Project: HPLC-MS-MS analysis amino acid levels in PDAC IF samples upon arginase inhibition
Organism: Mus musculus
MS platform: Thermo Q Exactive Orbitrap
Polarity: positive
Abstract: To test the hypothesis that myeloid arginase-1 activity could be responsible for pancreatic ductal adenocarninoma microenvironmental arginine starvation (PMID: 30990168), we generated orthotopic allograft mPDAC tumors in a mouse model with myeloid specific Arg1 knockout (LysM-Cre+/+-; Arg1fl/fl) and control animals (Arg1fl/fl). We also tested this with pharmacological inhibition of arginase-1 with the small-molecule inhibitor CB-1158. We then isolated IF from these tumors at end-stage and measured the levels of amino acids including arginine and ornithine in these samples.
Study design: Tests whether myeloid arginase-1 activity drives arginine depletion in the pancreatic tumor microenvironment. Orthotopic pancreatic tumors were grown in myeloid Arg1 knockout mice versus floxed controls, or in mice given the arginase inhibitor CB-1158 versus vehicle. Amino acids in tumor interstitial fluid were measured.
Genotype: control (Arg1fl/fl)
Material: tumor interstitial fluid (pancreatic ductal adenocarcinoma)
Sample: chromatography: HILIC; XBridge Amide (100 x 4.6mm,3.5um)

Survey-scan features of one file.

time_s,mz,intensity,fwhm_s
321,83.0519,2.8e4,18
321,123.0915,2.8e4,54
321,350.3256,2.6e4,27
322,288.2893,3.5e5,9
322,291.1201,2.4e5,10
322,318.2997,1.5e5,7
322,146.9802,1.4e5,73
322,83.0576,8.9e4,19
322,209.1381,8.8e4,12
322,182.0811,5.1e4,18
322,332.3153,3.9e4,7
322,473.3186,3.6e4,7
323,270.1909,2.0e5,9
323,253.1644,1.5e5,10
323,83.0689,2.7e4,22
325,314.2168,3.7e5,9
325,358.2429,3.6e5,7
325,299.1612,2.6e5,7
325,335.1459,2.1e5,9
325,246.1520,2.0e5,7
325,96.8021,1.8e5,6
325,232.1905,1.7e5,7
325,214.1799,1.4e5,7
325,313.3211,1.4e5,7
325,469.1952,1.2e5,6
325,138.0912,9.2e4,62
325,354.2744,9.0e4,7
325,250.2009,8.7e4,9
325,89.0593,6.6e4,17
325,297.1906,6.5e4,6
325,192.1903,5.2e4,14
325,415.2776,4.8e4,7
325,459.3072,2.6e4,29
326,454.3887,6.9e5,7
326,302.3050,6.4e5,7
326,452.3729,6.2e5,7
326,228.2684,5.6e5,7
326,450.3580,5.1e5,7
326,270.3153,4.6e5,6
326,214.2526,4.5e5,6
326,402.3577,3.4e5,6
326,303.1733,3.2e5,6
326,476.3724,3.2e5,7
326,402.2691,3.0e5,7
326,286.3100,2.9e5,7
326,298.3465,2.9e5,6
326,446.2938,2.8e5,7
326,467.2243,2.8e5,6
326,431.2395,2.8e5,6
326,242.2839,2.7e5,6
326,67.0417,2.6e5,86
326,423.1982,2.3e5,6
326,490.3215,2.3e5,6
326,379.1727,2.2e5,7
326,369.3832,2.1e5,6
326,369.2856,2.0e5,7
326,326.3775,1.8e5,6
326,472.3417,1.7e5,6
326,299.1488,1.6e5,6
326,193.1562,1.5e5,7
326,282.2786,1.5e5,7
326,334.3096,1.5e5,6
326,298.2736,1.4e5,6
326,318.2786,1.4e5,6
326,474.3570,1.4e5,6
326,442.3883,1.3e5,6
326,484.4354,1.3e5,6
326,387.1796,1.3e5,10
326,482.4205,1.3e5,6
326,432.1916,1.2e5,9
326,335.2209,1.1e5,7
326,272.2945,1.0e5,6
326,316.1753,1.0e5,7
326,274.2740,9.0e4,9
326,208.9799,8.5e4,7
326,337.2371,7.0e4,7
326,399.3575,6.1e4,6
326,290.2435,5.3e4,13
326,328.3205,4.4e4,15
328,206.9818,6.5e5,7
328,191.0080,5.0e5,7
328,414.3570,3.5e5,6
328,446.3252,2.7e5,7
328,200.2371,2.6e5,6
328,244.2632,1.8e5,7
328,431.1772,1.6e5,10
328,480.4036,1.3e5,6
328,175.0340,1.3e5,6
328,268.2035,1.2e5,6
328,337.1043,9.0e4,9
328,372.2744,7.7e4,8
328,184.0734,7.3e4,7
328,412.3413,6.1e4,6
328,416.3725,5.3e4,7
329,476.3058,7.6e5,7
329,467.2483,3.6e5,11
329,422.3253,3.4e5,8
329,283.1748,3.3e5,10
329,218.1899,1.4e5,7
329,285.2897,1.2e5,7
